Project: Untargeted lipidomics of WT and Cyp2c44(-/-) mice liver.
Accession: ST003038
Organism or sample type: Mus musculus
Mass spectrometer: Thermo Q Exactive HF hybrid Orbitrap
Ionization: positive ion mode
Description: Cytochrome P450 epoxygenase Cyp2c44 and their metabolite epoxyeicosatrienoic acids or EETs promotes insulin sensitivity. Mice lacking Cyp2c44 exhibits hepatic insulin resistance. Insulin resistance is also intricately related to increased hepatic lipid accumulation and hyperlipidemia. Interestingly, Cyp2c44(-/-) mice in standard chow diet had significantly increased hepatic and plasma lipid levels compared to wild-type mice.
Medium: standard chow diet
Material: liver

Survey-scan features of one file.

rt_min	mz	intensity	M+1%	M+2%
5.35	444.368	9.6e6	27	-
5.35	966.519	4.1e6	51	20
5.35	523.245	2.0e6	-	-
5.35	286.310	1.2e6	-	-
5.35	598.370	1.1e6	-	-
5.37	682.430	8.4e6	40	9
5.37	949.626	7.7e6	49	17
5.37	933.595	2.5e6	48	-
5.37	1033.647	1.9e6	49	-
5.37	1006.639	1.8e6	79	-
5.37	456.715	1.4e6	-	-
5.37	598.388	9.9e5	-	-
5.38	480.156	2.4e6	39	23
5.38	456.697	1.7e6	-	-
5.38	451.907	1.6e6	-	-
5.38	608.391	1.4e6	-	-
5.38	847.483	1.3e6	56	-
5.38	463.130	1.2e6	-	-
5.38	852.636	1.1e6	-	-
5.38	301.216	1.0e6	-	-
5.40	1360.861	8.4e6	77	31
5.40	982.685	7.9e6	45	17
5.40	313.273	4.2e6	20	-
5.40	436.281	4.1e6	28	-
5.40	379.320	2.6e6	24	-
5.40	476.273	2.0e6	25	-
5.42	528.391	9.7e6	-	-
5.42	1050.747	4.9e6	55	21
5.42	590.381	4.4e6	33	-
5.42	482.324	4.0e6	23	-
5.42	1428.923	1.4e6	80	-
5.43	470.383	9.4e6	35	-
5.43	414.357	4.5e6	27	-
5.43	285.221	3.4e6	19	-
5.43	1017.688	2.6e6	53	-
5.43	522.137	1.9e6	29	-
5.43	522.582	1.8e6	-	-
5.43	1115.724	1.4e6	69	-
5.43	321.242	1.2e6	-	-
5.43	658.542	1.1e6	-	-
